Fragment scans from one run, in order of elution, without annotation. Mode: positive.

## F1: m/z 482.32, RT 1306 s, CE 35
446.19 999
372.17 947
464.16 331
304.29 131
428.26 110
445.42 73
454.29 57
303.14 45
301.26 22
438.03 21
390.29 20
436.37 20

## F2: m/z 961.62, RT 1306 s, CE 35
752.61 999
840.69 779
925.65 775
421.23 637
917.26 572
611.08 506
873.06 392
827.43 371
373.23 311
698.60 306
675.14 135

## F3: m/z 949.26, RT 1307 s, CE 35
905.24 999
917.22 535
610.28 449
621.68 320
791.80 316
788.65 284
647.29 247
929.00 74

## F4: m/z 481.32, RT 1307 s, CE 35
445.13 999
371.20 900
463.16 275
303.30 179
427.16 161
409.33 21

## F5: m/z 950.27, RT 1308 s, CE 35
919.74 999
890.76 477
796.36 361
866.91 343
922.53 283
906.02 261
801.63 202
770.42 198
652.12 192
840.41 191
717.32 182
705.62 118
812.97 116
714.97 90
774.22 73
932.48 69
749.88 64
799.36 50

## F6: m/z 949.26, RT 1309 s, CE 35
905.42 999
298.39 677
723.69 603
931.64 438
592.31 108

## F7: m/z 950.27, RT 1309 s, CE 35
939.44 999
870.02 570
925.80 563
623.55 312
374.01 234
570.13 222
884.89 187
932.31 187
935.22 171
431.07 115
705.44 109
788.48 94
478.09 85
684.55 73

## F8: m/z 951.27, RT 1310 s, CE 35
556.52 999
898.71 938
791.59 769
917.43 597
907.79 581
701.93 421
689.71 398
412.02 246
429.50 227
529.36 213
654.76 196
402.44 185
473.26 162
919.35 139
915.64 112
480.81 101
389.10 95
750.65 73
774.93 66

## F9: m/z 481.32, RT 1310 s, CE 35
445.13 999
371.19 842
463.19 327
303.22 214
427.22 188

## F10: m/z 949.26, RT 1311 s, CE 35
932.93 999
917.47 531
595.12 344
798.60 147
525.82 66

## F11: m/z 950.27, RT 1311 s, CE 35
707.99 999
905.94 978
857.97 960
918.12 456
885.73 357
741.03 315
480.40 300
449.99 296
772.20 296
567.42 231
722.40 168
900.15 162
914.93 157
544.40 140
641.79 111
599.20 104
788.20 97

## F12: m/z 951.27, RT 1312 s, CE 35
933.39 999
934.49 506
753.44 240
751.51 237
907.33 187
770.56 172
642.42 86
884.68 78

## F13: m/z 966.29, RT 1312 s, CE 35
345.34 999
627.50 722
804.89 647
862.37 647
865.46 545
949.16 527
948.16 492
930.41 425
804.20 290
678.40 287
903.62 263
679.20 235
732.87 171
950.31 166
801.93 162
934.54 153
663.42 98
821.09 89

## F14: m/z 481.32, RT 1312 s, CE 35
445.14 999
371.17 812
463.23 333
303.24 170
427.18 144
318.36 33

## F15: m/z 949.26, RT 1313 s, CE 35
820.34 999
723.46 466
345.94 278
912.75 259
569.12 207
289.21 138
763.44 97

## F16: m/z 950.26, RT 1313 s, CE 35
877.36 999
936.98 836
932.29 757
436.32 719
918.37 670
845.41 461
594.04 379
817.35 305
351.38 251
821.48 203
624.86 172
595.14 80

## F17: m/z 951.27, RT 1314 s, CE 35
929.80 999
919.16 950
884.07 880
527.40 585
763.85 539
758.09 403
694.41 389
789.29 365
857.10 327
775.10 269
907.71 249
685.04 236
906.46 223
479.56 76

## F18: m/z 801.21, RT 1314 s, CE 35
494.17 999
345.20 890
668.86 122
763.36 78
507.23 76
769.17 60
771.39 48
433.85 42
387.12 36
466.20 33
591.30 33
727.22 31
370.82 30
553.25 27
741.22 23
330.38 22
757.18 20
576.90 20

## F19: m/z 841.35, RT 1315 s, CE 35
679.16 999
684.16 961
647.13 818
809.22 817
652.26 468
643.18 417
522.28 272
626.13 260
823.28 134
791.21 132
805.07 129
490.01 121
629.29 116
464.25 105
611.13 85
508.06 66
669.95 65
661.26 57
401.12 53
781.33 46
619.28 42
587.21 35

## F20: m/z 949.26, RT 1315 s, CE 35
931.51 999
917.33 409
721.64 403
610.55 369
507.28 324
787.24 257
905.12 256
561.57 228
652.14 203
797.18 144

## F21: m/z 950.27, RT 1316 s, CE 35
928.13 999
849.33 544
435.34 336
653.92 321
715.58 212
918.80 127
830.27 116

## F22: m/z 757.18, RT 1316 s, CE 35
347.10 999
332.16 118
389.17 56
739.19 38
491.20 34
509.14 21

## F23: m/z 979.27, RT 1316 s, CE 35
918.20 999
929.07 567
939.67 519
946.13 460
920.02 281
774.36 273
920.89 187
967.58 176
909.38 164
908.62 131
427.32 113
937.71 101
670.25 76
829.88 67
773.46 60
950.83 59

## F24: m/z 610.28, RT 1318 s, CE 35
398.23 999
449.26 954
397.22 590
448.20 562
578.11 391
195.22 155
437.17 136
369.24 109
436.16 86
366.19 84
365.15 75
236.17 67
368.18 58
592.35 52
196.14 42
593.29 35
174.19 32
237.16 31
224.33 31
334.30 25
337.13 24

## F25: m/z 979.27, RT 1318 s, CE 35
946.72 999
918.49 901
913.81 546
930.28 535
911.99 305
347.31 119
947.38 115
734.27 104
539.97 99
655.31 96
482.31 63
961.20 35

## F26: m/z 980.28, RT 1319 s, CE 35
919.21 999
934.01 772
966.39 720
950.33 570
947.71 445
600.14 417
944.73 329
478.46 311
957.60 298
755.46 272
321.27 217
509.81 191
511.52 188
637.30 172
770.38 165
954.81 160
948.90 153
389.01 146
721.17 144
827.80 137
479.18 126
378.63 122

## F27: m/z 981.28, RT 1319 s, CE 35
890.69 999
940.86 975
789.89 637
761.51 576
705.47 490
849.35 366
480.43 340
740.12 320
733.82 262
483.14 256
439.26 214
802.96 179
372.95 127
340.12 102
685.73 77
555.63 69

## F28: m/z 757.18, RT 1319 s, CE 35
347.12 999
332.07 141
389.21 51
739.08 40
491.22 36
508.95 32

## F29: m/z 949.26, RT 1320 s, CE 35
868.39 999
750.27 717
733.11 705
913.40 490
931.38 291
314.42 179

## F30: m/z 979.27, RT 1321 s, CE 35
962.27 999
961.27 945

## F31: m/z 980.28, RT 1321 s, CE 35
965.11 999
882.93 639
693.11 531
962.25 506
388.95 422
916.39 283
845.12 242
825.04 212
389.94 190
479.05 154
818.88 133
638.45 129
873.39 104
944.11 95
338.86 79
931.36 62
641.12 58

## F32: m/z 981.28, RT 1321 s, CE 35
963.19 999
965.86 801
957.45 745
810.43 298
498.18 271
479.09 260
341.18 230
753.27 217
930.44 199
522.41 189
811.06 187
937.28 152
769.22 130
849.74 115
640.29 115

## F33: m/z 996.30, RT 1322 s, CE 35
944.21 999
671.04 562
967.07 395
898.42 328
644.80 309
381.07 245
348.26 239
966.10 155
725.91 143
878.94 51

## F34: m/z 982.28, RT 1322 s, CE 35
874.88 999
480.08 674
409.04 329
904.91 325
686.54 302
701.19 234
656.99 170
290.08 100
525.21 91

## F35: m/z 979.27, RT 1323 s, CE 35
921.62 999
935.23 294
442.18 281

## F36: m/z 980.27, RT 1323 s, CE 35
961.50 999
940.05 986
894.09 857
803.16 364
480.44 363
849.91 293
389.34 254
686.04 245
321.16 169
640.84 156
340.26 151
331.34 150
339.13 150
948.17 115
437.80 95
930.48 82
478.83 77
953.57 72
847.91 63
951.30 54

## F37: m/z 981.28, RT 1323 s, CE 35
949.58 999
819.24 401
816.74 373
416.91 275
732.27 274
686.90 238
481.38 226
963.48 185
479.42 148
951.45 125

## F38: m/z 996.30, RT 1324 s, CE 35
967.86 999
965.46 762
836.07 691
671.29 513
520.37 315
510.29 265
978.22 206
498.38 157
932.41 127

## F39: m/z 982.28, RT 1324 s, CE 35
893.41 999
870.13 515
629.59 490
950.23 414
936.13 391
645.97 390
965.18 388
695.84 286
884.47 282
784.39 243
932.25 234
820.27 228
570.37 204
682.31 188
319.37 160
770.57 135
323.28 132
886.19 109
847.94 95
898.11 91
752.07 86
963.94 81

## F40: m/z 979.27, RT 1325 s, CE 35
938.46 999
918.25 661
402.21 372
774.45 199

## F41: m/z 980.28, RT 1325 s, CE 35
918.82 999
957.36 959
915.27 733
820.90 618
885.89 618
478.91 597
962.21 526
829.80 418
948.51 410
448.81 335
614.21 331
936.11 318
812.35 271
339.28 246
919.60 210
673.09 193
571.23 178
311.45 177
818.68 172
358.03 153
686.18 149
891.62 149

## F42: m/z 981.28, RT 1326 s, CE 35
935.26 999
811.12 779
887.66 750
729.35 558
478.94 495
441.10 471
674.87 372
802.48 354
963.28 222
819.91 108
481.27 97
949.52 86
316.11 53

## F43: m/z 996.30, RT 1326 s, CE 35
966.53 999
893.45 876
347.08 435
978.40 410
786.26 386
861.05 384
639.45 157

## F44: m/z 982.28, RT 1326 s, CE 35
955.57 999
934.18 848
887.38 773
946.41 755
829.51 730
484.39 692
951.14 555
599.26 514
876.50 464
845.75 454
964.22 279
864.92 249
805.08 232
496.99 209
820.18 198
347.31 177
821.16 168
770.22 141
744.94 133
357.02 132
932.14 124
708.06 100

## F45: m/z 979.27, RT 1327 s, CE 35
950.29 999
917.83 959
953.72 697
906.21 600
763.01 496
922.42 372
713.37 343
478.96 255
514.24 208
880.68 149
793.33 142
936.21 83
542.29 76
895.50 64
864.08 38

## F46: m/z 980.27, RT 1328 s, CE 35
966.60 999
902.85 840
501.06 773
948.27 705
906.79 406
355.13 376
846.93 334
785.87 244
278.22 200
962.24 165
631.01 154
480.30 114
672.89 98
804.37 68
639.47 57

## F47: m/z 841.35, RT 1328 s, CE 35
809.15 999
647.19 491
684.12 340
652.22 301
679.08 280
626.27 224
791.17 93
629.13 70
522.18 60
464.24 59
603.20 48
643.25 47
490.05 45
670.16 40
401.09 34
805.18 31
823.22 29
611.24 29
773.24 28
508.05 28
765.26 28
669.52 20

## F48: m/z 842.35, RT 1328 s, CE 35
810.22 999
648.18 482
680.27 313
653.30 297
685.25 255
627.25 209
809.57 163
652.31 126
647.15 124
792.17 110
684.26 89
679.25 77
626.23 73
630.19 62
523.25 61
465.31 55
671.08 54
604.23 50
491.19 43
644.20 41
522.17 35
401.13 33

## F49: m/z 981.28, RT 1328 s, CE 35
911.89 999
554.09 989
958.42 973
907.14 761
805.49 745
963.26 627
700.25 364
853.48 354
739.42 347
892.11 293
784.30 279
949.19 258
611.28 230
583.80 219
445.05 201
432.01 160
856.94 146
930.39 111

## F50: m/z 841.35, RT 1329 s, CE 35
809.22 999
647.26 490
652.21 326
684.22 313
679.14 297
626.27 254
791.19 127
629.17 84
670.03 76
522.22 71
464.14 71
490.08 53
603.16 52
401.23 47
643.07 36
805.20 30
611.22 29
683.57 23
765.27 23
508.03 22

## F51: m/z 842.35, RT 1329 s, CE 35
810.19 999
648.18 408
685.23 290
680.26 265
653.31 264
627.30 176
647.40 139
792.21 96
652.33 88
684.26 72
523.25 67
679.26 63
626.40 58
630.28 50
671.22 46
465.24 43
491.26 40
604.22 36
644.22 34
490.17 29
522.18 25
806.17 25

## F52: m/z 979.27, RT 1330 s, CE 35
846.54 999
857.88 580
959.61 578
886.65 507
926.07 470
826.41 286
795.47 254
918.13 244
397.18 221
947.19 200
582.19 179
398.40 174
576.31 157
688.47 154
909.53 148
659.58 140
962.52 114
960.82 112
648.34 85

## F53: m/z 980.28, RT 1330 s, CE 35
952.39 999
730.23 914
501.26 750
877.42 705
829.26 640
936.20 517
931.36 460
753.80 443
811.10 427
553.27 392
831.77 384
362.12 319
804.56 270
558.47 236
918.96 198
666.01 186
673.43 107
308.08 87
641.94 77
786.24 75
818.36 68

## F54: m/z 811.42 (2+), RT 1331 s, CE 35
736.72 999
680.15 500
737.39 311
680.94 193
1165.46 192
788.27 175
666.17 171
722.82 137
789.03 113
793.61 68
1166.55 68
1222.53 68
727.99 65
1066.43 64
1164.49 61
1221.66 46
666.92 44
723.45 43
1065.36 39
308.21 34
995.46 32
802.03 30

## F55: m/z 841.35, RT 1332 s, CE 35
809.15 999
647.12 488
684.12 349
679.14 319
652.16 316
626.17 231
791.20 110
670.13 76
522.18 71
603.22 71
464.29 65
629.10 65
490.24 58
643.09 44
611.26 41
805.07 32
401.18 32
508.11 23
773.17 22
315.11 21

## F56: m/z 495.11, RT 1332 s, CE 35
333.11 999

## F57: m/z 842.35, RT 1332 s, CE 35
810.33 999
648.17 540
685.15 379
653.20 351
680.20 305
809.70 260
627.29 230
647.24 155
792.30 131
652.23 97
684.17 87
679.24 85
671.14 75
523.28 74
630.13 65
522.28 59
626.16 57
491.18 57
465.29 45
612.22 44
644.28 35
401.14 34

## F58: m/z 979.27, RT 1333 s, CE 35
941.24 999
962.68 972
967.43 959
712.56 520
934.55 307
680.00 259
641.98 214
611.72 205
575.40 201
897.59 193
846.30 184

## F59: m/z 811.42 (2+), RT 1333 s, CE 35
736.94 999
680.24 428
788.49 187
1165.49 168
723.03 124
680.93 124
666.13 101
1222.52 87
794.11 68
728.10 62
1066.51 56
1164.56 50
793.47 49
1166.53 44
995.42 36
1065.43 35
666.83 34
1221.55 30
1223.59 26
737.96 24
308.24 23

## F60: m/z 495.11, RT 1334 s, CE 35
333.10 999

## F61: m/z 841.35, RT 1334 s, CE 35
809.21 999
647.20 579
652.25 382
684.15 365
679.07 349
626.15 283
791.18 112
464.20 107
522.12 91
629.11 79
490.19 66
670.02 61
603.16 49
643.15 46
401.26 39
611.16 32
805.17 30
773.06 26

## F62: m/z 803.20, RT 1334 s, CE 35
333.11 999
495.11 521
309.01 328
672.83 196
494.02 192
736.67 185
785.72 183
318.02 139
784.31 121
427.30 90
496.26 86
671.59 83
639.99 78
464.58 77
446.24 76
773.37 73
469.14 63
456.37 62
373.23 61
654.95 60
789.14 60
284.30 58

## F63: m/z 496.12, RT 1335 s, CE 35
334.08 999
333.05 356

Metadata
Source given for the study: Spinacia oleracea
MS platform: LTQ-FT (Thermo Fisher Scientific)
Sample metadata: cultivar: Kanaji; tissue: leaf; organism: Spinacia oleracea
Project: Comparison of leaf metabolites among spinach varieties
